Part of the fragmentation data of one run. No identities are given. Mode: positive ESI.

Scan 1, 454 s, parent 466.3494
466.3484 <100>
210.1122 <17>
330.0211 <16>
95.0848 <13>
179.1106 <11>
121.0650 <11>
111.0338 <10>
165.1075 <9>
139.0739 <8>
183.9779 <8>
332.0203 <8>
464.3114 <8>
205.1249 <8>
236.8915 <8>

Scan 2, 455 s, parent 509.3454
509.3428 <100>
319.2212 <7>
159.1163 <6>
313.2719 <6>
197.0753 <5>
507.3283 <5>
81.0799 <4>
187.1456 <4>
157.0457 <4>
266.1421 <4>
167.1122 <4>
111.0807 <4>
157.0881 <4>
145.1079 <4>

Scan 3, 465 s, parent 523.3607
523.3599 <100>
521.3501 <12>
211.0950 <5>
184.0768 <4>
121.1066 <4>
191.1119 <4>
395.2047 <4>
126.1035 <3>
139.0731 <3>
396.8374 <3>
504.3203 <3>
167.0663 <3>
230.1601 <3>
209.0756 <3>

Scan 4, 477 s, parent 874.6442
311.2950 <100>
283.2629 <29>
312.2978 <18>
133.0869 <13>
874.6431 <6>
89.0595 <5>
284.2680 <5>
177.1146 <4>
871.5607 <4>
221.1375 <3>
178.1153 <3>
239.2336 <3>
283.1761 <3>
313.2975 <3>

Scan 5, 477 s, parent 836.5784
836.5792 <100>
311.2945 <50>
283.2622 <36>
312.2977 <20>
833.5627 <17>
313.3002 <9>
177.1132 <7>
506.3573 <7>
284.2647 <6>
327.2865 <5>
834.5596 <5>
505.3510 <5>
166.0853 <4>
265.1546 <4>

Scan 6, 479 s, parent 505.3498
505.3497 <100>
95.0846 <7>
135.0847 <7>
283.2698 <5>
224.1306 <5>
89.0603 <5>
256.0976 <4>
137.1358 <4>
223.1294 <4>
231.1431 <4>
324.3246 <4>
184.0752 <4>
194.0885 <4>
209.1157 <4>

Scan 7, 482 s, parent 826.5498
283.2629 <100>
311.2952 <74>
284.2659 <40>
133.0870 <35>
312.2963 <20>
421.2372 <15>
89.0610 <12>
177.1111 <12>
471.2980 <11>
377.2146 <10>
199.0918 <10>
297.1328 <9>
184.0727 <8>
285.2780 <8>

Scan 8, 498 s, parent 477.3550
477.3547 <100>
306.1307 <28>
362.1989 <21>
305.1327 <15>
250.0685 <11>
171.0247 <10>
306.1041 <9>
262.1887 <9>
125.1015 <9>
361.2298 <9>
333.1382 <8>
144.0687 <8>
249.0493 <8>
348.2595 <8>

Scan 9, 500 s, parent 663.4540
663.4460 <100>
495.2690 <80>
551.3303 <54>
496.2667 <51>
607.3975 <40>
661.4589 <38>
283.2661 <35>
439.2036 <33>
311.2953 <33>
407.2079 <24>
608.3911 <20>
552.3352 <20>
383.1396 <14>
249.0844 <13>

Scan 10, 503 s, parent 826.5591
283.2635 <100>
311.2950 <67>
483.3642 <23>
284.2675 <23>
227.1294 <21>
312.2975 <19>
227.2008 <13>
399.2336 <12>
89.0579 <12>
823.5599 <12>
109.0996 <11>
177.1129 <11>
381.2266 <10>
313.2751 <10>

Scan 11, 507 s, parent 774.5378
774.5397 <100>
311.2934 <38>
283.2632 <18>
171.1365 <11>
256.2321 <10>
771.5382 <7>
284.2663 <6>
772.5421 <5>
257.2399 <5>
771.4889 <5>
255.2326 <5>
177.1128 <5>
125.0934 <5>
227.1248 <5>

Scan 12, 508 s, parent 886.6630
886.6637 <100>
283.2624 <20>
227.2023 <18>
311.2946 <18>
312.2976 <12>
313.2960 <8>
228.2045 <7>
255.2332 <6>
229.2077 <6>
284.2632 <5>
256.2333 <5>
133.0802 <3>
533.3847 <3>
883.5991 <3>

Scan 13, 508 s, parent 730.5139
730.5123 <100>
283.2628 <14>
199.1687 <6>
311.2935 <6>
727.4604 <5>
227.2031 <4>
727.5164 <4>
401.2238 <3>
228.2011 <3>
312.2953 <3>
727.9662 <2>
201.1750 <2>
284.2680 <2>
229.2056 <2>

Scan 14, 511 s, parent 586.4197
227.2015 <100>
213.0761 <35>
228.2042 <21>
139.0768 <15>
317.1718 <14>
255.2318 <13>
165.0544 <12>
149.0976 <11>
195.1142 <10>
141.0589 <10>
263.1414 <10>
331.1574 <10>
179.1089 <9>
313.1657 <9>

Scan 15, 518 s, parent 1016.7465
227.2007 <100>
228.2032 <14>
1016.7439 <11>
255.2312 <8>
199.1697 <6>
271.2269 <4>

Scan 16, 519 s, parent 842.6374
842.6414 <100>
227.2022 <8>
311.2946 <7>
255.2297 <7>
284.2667 <6>
228.2043 <5>
283.2661 <4>
256.2347 <4>
312.2977 <4>
117.0906 <3>
175.1323 <3>
407.2995 <2>
313.2984 <2>
257.2413 <2>

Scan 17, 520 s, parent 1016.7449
283.2629 <100>
171.1377 <72>
227.2007 <69>
1016.7407 <53>
199.1702 <46>
255.2314 <35>
311.2951 <20>
312.2921 <20>
1014.7022 <20>
284.2659 <17>
333.2058 <15>
172.1452 <14>
559.5195 <13>
1013.7275 <12>

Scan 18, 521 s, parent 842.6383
842.6408 <100>
311.2949 <13>
312.2990 <12>
228.2043 <8>
227.2003 <6>
283.2609 <6>
313.3012 <6>
175.1335 <5>
233.1751 <5>
255.2307 <4>
838.6805 <4>
840.5659 <3>
229.2049 <3>
257.2356 <3>

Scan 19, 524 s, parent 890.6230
890.6243 <100>
227.2006 <25>
228.2041 <18>
229.2066 <9>
311.2943 <8>
887.6628 <4>
886.6723 <4>
199.1707 <3>
283.2632 <3>
230.2097 <2>
255.2276 <2>
256.2347 <2>
313.2685 <2>
360.2809 <2>

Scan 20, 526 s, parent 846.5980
846.5998 <100>
227.2009 <22>
228.2039 <18>
229.2074 <5>
844.5881 <3>
842.6410 <2>
283.2633 <2>
843.6405 <2>
843.5994 <2>
845.0838 <2>
199.1692 <1>
133.0923 <1>
311.2989 <1>
255.2278 <1>

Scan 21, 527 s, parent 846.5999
846.6005 <100>
227.2016 <24>
228.2052 <13>
229.2082 <6>
199.1688 <6>
842.6450 <6>
256.2378 <4>
844.5779 <4>
311.2949 <4>
845.0872 <3>
255.2340 <3>
843.6006 <3>
283.2622 <3>
257.2417 <3>

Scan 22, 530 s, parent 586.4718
586.4720 <100>
317.1740 <33>
233.1760 <16>
117.0905 <16>
301.1772 <16>
209.1172 <14>
412.3652 <13>
305.1711 <12>
277.1504 <11>
318.1783 <11>
237.1583 <10>
123.1165 <9>
395.3660 <9>
331.1906 <9>

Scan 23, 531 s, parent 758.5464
758.5473 <100>
228.2044 <8>
227.2010 <7>
229.2069 <2>

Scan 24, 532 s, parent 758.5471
758.5446 <100>
311.2950 <14>
283.2619 <11>
501.2762 <9>
756.5090 <7>
227.1992 <6>
284.2688 <5>
755.4855 <5>
473.2528 <4>
293.2762 <4>
505.2799 <4>
229.2078 <3>
502.2845 <3>
755.5928 <3>

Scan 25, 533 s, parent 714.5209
714.5206 <100>
228.2041 <4>
227.2001 <3>
513.3406 <1>
229.2060 <1>

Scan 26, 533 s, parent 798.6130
798.6136 <100>
311.2951 <32>
283.2627 <16>
284.2640 <8>
228.2099 <6>
312.2979 <6>
313.3000 <6>
485.2848 <6>
227.2013 <5>
133.0847 <5>
796.6320 <4>
213.1167 <4>
795.6213 <4>
229.2083 <4>

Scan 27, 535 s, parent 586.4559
411.3622 <100>
412.3644 <38>
329.2108 <23>
319.1885 <11>
305.1762 <5>
275.2735 <5>
189.1160 <5>
301.1413 <5>
563.3868 <5>
584.4494 <4>
330.2144 <4>
553.4398 <4>
269.2000 <4>
303.1635 <4>

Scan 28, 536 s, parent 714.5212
714.5214 <100>
711.5761 <13>
712.5792 <12>
403.2477 <11>
361.2383 <9>
431.2738 <9>
429.2586 <8>
711.5230 <8>
284.2731 <7>
430.2669 <6>
283.2646 <6>
309.2787 <6>
311.2938 <5>
133.0980 <5>

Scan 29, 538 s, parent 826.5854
311.2944 <100>
823.6180 <66>
283.2625 <65>
824.6295 <31>
312.2976 <30>
313.3023 <24>
284.2679 <22>
569.3439 <16>
527.3561 <15>
558.3635 <14>
485.2796 <14>
247.1310 <13>
823.5322 <13>
411.3628 <12>

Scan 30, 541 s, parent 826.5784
311.2961 <100>
312.2987 <57>
283.2642 <48>
823.6197 <45>
284.2654 <42>
824.6346 <42>
826.5883 <22>
115.0738 <18>
765.5640 <18>
329.2134 <16>
217.1010 <15>
89.0560 <15>
653.4519 <14>
411.3731 <14>

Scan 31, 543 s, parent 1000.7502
255.2315 <100>
227.2009 <99>
1000.7476 <24>
199.1689 <24>
283.2625 <23>
228.2036 <21>
256.2345 <18>
284.2682 <4>
271.2258 <4>
200.1717 <3>

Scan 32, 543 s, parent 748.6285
311.2934 <100>
227.2002 <86>
228.2048 <23>
309.2760 <20>
283.2613 <20>
255.2302 <20>
312.2990 <20>
745.5231 <13>
746.5301 <9>
313.3077 <7>
310.2808 <6>
391.2044 <6>
748.6291 <6>
177.1122 <5>

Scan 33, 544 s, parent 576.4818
227.2012 <100>
199.1670 <15>
255.2325 <13>
228.2052 <11>
197.1357 <7>
149.1296 <5>
283.2677 <5>
574.4744 <4>
159.1112 <4>
145.1030 <4>
171.1395 <3>
229.2063 <3>
135.1193 <3>

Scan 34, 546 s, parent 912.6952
255.2315 <100>
227.2005 <97>
912.6945 <16>
256.2346 <14>
228.2035 <13>
199.1692 <3>
283.2623 <3>

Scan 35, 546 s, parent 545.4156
233.1137 <100>
545.4149 <48>
261.1438 <14>
234.1171 <11>
263.1624 <10>
251.1277 <6>

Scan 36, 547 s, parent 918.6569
918.6547 <100>
283.2628 <37>
311.2932 <29>
256.2354 <14>
255.2313 <13>
227.2002 <13>
228.2026 <10>
312.2977 <9>
284.2665 <8>
257.2366 <5>
916.6141 <5>
915.6935 <4>
914.7057 <3>
309.2783 <3>

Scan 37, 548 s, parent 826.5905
227.1999 <100>
311.2941 <99>
255.2323 <83>
312.2979 <39>
352.1748 <29>
283.2628 <27>
256.2359 <26>
334.1643 <25>
228.2036 <23>
824.6383 <22>
826.5880 <22>
284.2650 <19>
353.1760 <16>
823.6305 <15>

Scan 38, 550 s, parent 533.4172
533.4154 <100>
531.4200 <8>
221.1146 <8>
147.1195 <7>
191.0018 <7>
225.2301 <7>
210.1927 <7>
275.9031 <7>
432.3290 <6>
280.2667 <6>
105.0663 <6>
182.0838 <6>
275.1956 <6>
166.0556 <6>

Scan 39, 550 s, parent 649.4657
649.4640 <100>
213.0732 <41>
537.3406 <41>
647.4568 <37>
211.0947 <17>
535.3265 <16>
283.2635 <16>
646.4584 <14>
335.1864 <12>
212.0976 <11>
336.1859 <11>
589.4371 <11>
423.1854 <10>
537.2698 <9>

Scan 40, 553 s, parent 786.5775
786.5797 <100>
227.2000 <5>
228.2033 <5>
256.2358 <4>
255.2330 <3>
257.2374 <2>
784.5573 <2>
783.5312 <1>
783.6242 <1>
501.2830 <1>
309.2803 <1>
283.2617 <1>
783.5728 <1>
229.2074 <1>

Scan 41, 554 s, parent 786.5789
786.5781 <100>
227.2007 <5>
228.2047 <4>
256.2361 <4>
255.2325 <4>
257.2384 <3>
283.2607 <2>
229.2083 <2>
311.2936 <2>
199.1702 <2>
501.2786 <2>
309.2791 <2>
783.5421 <2>
629.4626 <1>

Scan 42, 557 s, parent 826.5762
311.2934 <100>
283.2614 <71>
826.5663 <31>
312.2982 <26>
309.2836 <18>
284.2690 <15>
822.5874 <14>
823.2349 <13>
317.1728 <12>
485.2919 <12>
823.5919 <12>
824.6783 <12>
227.2026 <11>
209.1163 <11>

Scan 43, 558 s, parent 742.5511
742.5501 <100>
309.2780 <11>
401.2296 <9>
283.2624 <9>
311.2941 <7>
485.2913 <5>
575.4261 <5>
487.3084 <4>
739.5534 <4>
740.5914 <4>
461.2840 <4>
145.1070 <3>
486.2833 <3>
173.1196 <3>

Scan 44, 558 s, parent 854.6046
283.2633 <100>
311.2943 <85>
312.2986 <31>
284.2673 <24>
269.2477 <9>
854.6114 <7>
313.2979 <6>
852.6290 <5>
256.2308 <5>
133.0880 <4>
851.6348 <4>
285.2669 <4>
852.5615 <4>
377.2146 <3>

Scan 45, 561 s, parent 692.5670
227.2004 <100>
255.2316 <80>
283.2627 <72>
199.1688 <53>
311.2949 <47>
256.2358 <25>
309.2804 <25>
171.1371 <22>
690.5044 <18>
284.2672 <18>
200.1707 <16>
689.5291 <15>
312.2990 <14>
228.2054 <13>

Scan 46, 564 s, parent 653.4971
653.4977 <100>
283.2653 <5>
255.2290 <5>
345.2062 <4>
651.4979 <4>
257.2450 <4>
361.2402 <4>
368.2350 <3>
650.5352 <3>
127.0852 <3>
307.2697 <3>
209.1186 <3>
372.2239 <3>
407.1595 <3>

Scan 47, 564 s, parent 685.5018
401.2322 <100>
685.5018 <46>
402.2340 <23>
683.4918 <14>
403.2430 <11>
283.2624 <9>
399.2152 <7>
391.2527 <7>
311.2955 <7>
361.2336 <6>
281.2496 <6>
375.2224 <6>
431.2838 <6>
412.3664 <6>

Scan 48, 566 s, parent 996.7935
283.2643 <100>
311.2960 <68>
255.2327 <58>
996.7938 <23>
284.2676 <19>
312.2992 <14>
256.2364 <11>

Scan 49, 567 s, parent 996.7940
255.2328 <100>
283.2644 <96>
311.2959 <92>
996.7922 <23>
312.2999 <21>
284.2675 <21>
256.2357 <17>
993.7191 <3>

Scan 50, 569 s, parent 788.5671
283.2640 <100>
311.2950 <87>
312.2976 <22>
284.2678 <20>
785.5496 <18>
786.5881 <15>
786.5513 <13>
133.0863 <12>
786.0474 <11>
309.2793 <11>
377.2082 <9>
787.0452 <9>
281.2507 <8>
501.2834 <8>

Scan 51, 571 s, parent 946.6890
946.6887 <100>
283.2630 <12>
227.2008 <11>
284.2658 <11>
256.2366 <7>
255.2329 <5>
228.2054 <5>
285.2700 <5>
311.2922 <5>
943.6544 <4>
943.6983 <3>
345.2057 <3>
942.7366 <3>
199.1693 <3>

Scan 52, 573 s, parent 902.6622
902.6601 <100>
283.2635 <15>
227.2004 <11>
284.2661 <11>
228.2028 <7>
311.2972 <6>
900.6506 <5>
900.6985 <4>
898.7091 <4>
285.2699 <4>
899.6747 <4>
256.2377 <4>
899.7003 <3>
255.2290 <3>

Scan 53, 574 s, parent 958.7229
958.7225 <100>
256.2343 <26>
283.2578 <22>
255.2322 <17>
312.2922 <13>
956.7061 <12>
284.2653 <10>
311.2922 <8>
956.6633 <8>
87.0448 <8>
955.6904 <8>
955.6343 <7>
133.0874 <7>
317.1739 <7>

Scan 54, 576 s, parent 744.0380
283.2629 <100>
311.2955 <76>
312.2973 <22>
284.2653 <19>
309.2775 <8>
742.5309 <7>
741.5572 <5>
133.0877 <5>
285.2702 <5>
333.1863 <4>
109.1000 <4>
403.2432 <3>
239.2376 <3>
417.2223 <3>

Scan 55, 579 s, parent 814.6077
814.6079 <100>
228.2050 <6>
284.2633 <6>
227.1987 <5>
283.2625 <5>
311.2912 <5>
312.2932 <3>
285.2684 <3>
501.2770 <2>
256.2342 <2>
811.5796 <2>
345.2057 <2>
502.2815 <2>
812.5826 <2>

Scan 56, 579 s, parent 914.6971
914.6957 <100>
255.2320 <11>
311.2933 <10>
284.2688 <10>
283.2611 <9>
312.2983 <8>
313.3012 <8>
911.6495 <5>
256.2364 <5>
631.4155 <4>
912.6667 <4>
257.2386 <4>
285.2703 <4>
487.3015 <4>

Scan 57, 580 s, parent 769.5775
769.5773 <100>
256.2335 <5>
255.2330 <5>
284.2661 <5>
283.2629 <4>
227.1988 <4>
485.2880 <3>
228.2026 <3>
767.5482 <2>
285.2683 <1>
486.2922 <1>
257.2356 <1>
767.5779 <1>
278.1362 <1>

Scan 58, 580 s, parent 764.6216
283.2625 <100>
227.2006 <84>
255.2315 <75>
284.2663 <21>
256.2352 <14>
228.2046 <13>
764.6219 <9>
311.2963 <6>
285.2681 <3>

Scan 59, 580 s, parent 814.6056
501.2843 <100>
115.1116 <97>
283.2624 <82>
529.3506 <73>
173.0853 <71>
812.5879 <70>
311.2956 <63>
173.1547 <62>
811.5684 <54>
623.4177 <47>
503.2887 <41>
117.0908 <37>
438.2571 <35>
530.3112 <35>

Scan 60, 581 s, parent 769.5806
769.5806 <100>
227.2006 <6>
284.2668 <5>
283.2632 <4>
228.2041 <4>
255.2331 <3>
256.2349 <3>
485.2879 <2>
285.2707 <2>
229.2073 <2>
767.5812 <1>
311.2951 <1>
766.5742 <1>
767.5445 <1>

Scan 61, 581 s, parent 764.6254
283.2637 <100>
227.2013 <99>
255.2327 <41>
311.2944 <21>
284.2682 <21>
228.2030 <17>
199.1701 <14>
764.6234 <9>
256.2361 <8>
312.2993 <3>
445.2943 <3>

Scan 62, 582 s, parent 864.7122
283.2636 <100>
311.2945 <51>
255.2323 <42>
284.2658 <17>
864.7104 <12>
256.2347 <10>
312.2986 <9>

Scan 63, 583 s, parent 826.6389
283.2636 <100>
826.6438 <54>
255.2313 <51>
311.2903 <29>
284.2701 <28>
256.2358 <22>
297.2779 <22>
269.2506 <18>
823.5647 <16>
823.5134 <14>
471.3699 <14>
515.3358 <13>
312.2967 <12>
825.1259 <11>

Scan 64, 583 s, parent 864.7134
283.2638 <100>
311.2950 <78>
255.2327 <78>
284.2678 <20>
312.2979 <16>
864.7120 <14>
256.2348 <12>

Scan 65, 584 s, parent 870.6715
870.6723 <100>
283.2634 <12>
255.2317 <11>
284.2666 <8>
312.2986 <7>
256.2386 <7>
311.2964 <6>
868.6417 <4>
285.2654 <4>
868.7035 <4>
227.1994 <3>
297.2759 <2>
269.2498 <2>
529.3145 <2>

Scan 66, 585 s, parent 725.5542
725.5544 <100>
283.2625 <5>
284.2639 <5>
401.2277 <4>
227.2013 <4>
311.2936 <4>
281.2446 <3>
723.5538 <3>
147.1179 <3>
200.1730 <3>
469.2921 <3>
309.2761 <2>
257.2427 <2>
723.5114 <2>

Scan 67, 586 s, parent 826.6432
826.6434 <100>
283.2624 <87>
255.2303 <31>
269.2466 <28>
284.2666 <21>
824.6743 <19>
227.1996 <18>
824.6367 <17>
134.0888 <16>
151.1107 <16>
270.2572 <16>
311.2924 <15>
403.2484 <13>
504.3127 <13>

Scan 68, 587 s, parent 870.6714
870.6649 <100>
868.6423 <24>
269.2481 <23>
867.6304 <21>
256.2343 <19>
255.2319 <19>
235.1261 <18>
283.2635 <16>
133.0853 <12>
535.3957 <11>
227.2005 <11>
311.2977 <11>
149.1325 <10>
175.1324 <10>

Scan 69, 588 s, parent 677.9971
283.2625 <100>
227.2002 <56>
311.2931 <50>
312.2957 <14>
284.2657 <11>
255.2314 <11>
199.1660 <10>
309.2771 <10>
228.2023 <9>
675.5157 <7>
313.3003 <6>
285.2674 <6>
256.2391 <6>
495.2653 <5>

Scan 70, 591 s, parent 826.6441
826.6448 <100>
255.2321 <8>
283.2637 <7>
284.2680 <7>
256.2373 <5>
269.2426 <5>
311.2931 <5>
312.2978 <4>
227.1983 <3>
823.6050 <3>
485.2830 <3>
285.2691 <3>
824.5481 <3>
497.3621 <3>

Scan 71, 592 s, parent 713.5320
401.2298 <100>
713.5303 <44>
311.2944 <33>
402.2309 <26>
711.5240 <17>
403.2348 <15>
455.3120 <9>
283.2529 <9>
333.1884 <8>
312.2980 <8>
575.4719 <7>
167.1041 <7>
400.2273 <7>
221.1144 <7>

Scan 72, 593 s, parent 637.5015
637.5015 <100>
283.2610 <11>
309.2793 <10>
299.1621 <7>
255.2282 <7>
281.2471 <6>
311.2892 <5>
329.1617 <5>
284.2661 <4>
635.5433 <3>
100.1069 <3>
310.2837 <3>
329.2114 <3>
333.2166 <3>

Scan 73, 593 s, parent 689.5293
311.2946 <100>
689.5299 <45>
687.5149 <29>
403.2454 <29>
309.2794 <28>
255.2341 <24>
312.2951 <23>
221.1148 <15>
283.2627 <12>
686.4343 <12>
95.0847 <11>
241.2146 <10>
135.1195 <10>
213.9834 <9>

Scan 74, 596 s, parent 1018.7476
1018.7489 <100>
311.2964 <40>
227.2019 <19>
313.2971 <12>
312.2956 <12>
1015.7541 <12>
228.2016 <11>
1016.7237 <8>
1016.7845 <8>
133.0872 <7>
880.6598 <6>
314.3066 <6>
276.9863 <6>
443.3780 <6>

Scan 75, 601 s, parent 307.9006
226.8936 <100>
172.8607 <41>
190.8726 <36>
215.9017 <32>
218.8666 <24>
208.8820 <22>
202.8739 <17>
228.9277 <15>
236.8806 <13>
189.8791 <12>
143.8613 <12>
228.8978 <12>
174.9009 <12>
200.8533 <11>

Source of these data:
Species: Homo sapiens
MS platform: maXis
Study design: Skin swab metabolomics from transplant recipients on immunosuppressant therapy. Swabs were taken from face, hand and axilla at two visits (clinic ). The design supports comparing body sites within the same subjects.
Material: face skin swab
Side: Right
Method: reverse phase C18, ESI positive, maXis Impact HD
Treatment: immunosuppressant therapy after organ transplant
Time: lab visit
Clinical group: transplant recipients, chronic illness
Extract: methanol 100%
Data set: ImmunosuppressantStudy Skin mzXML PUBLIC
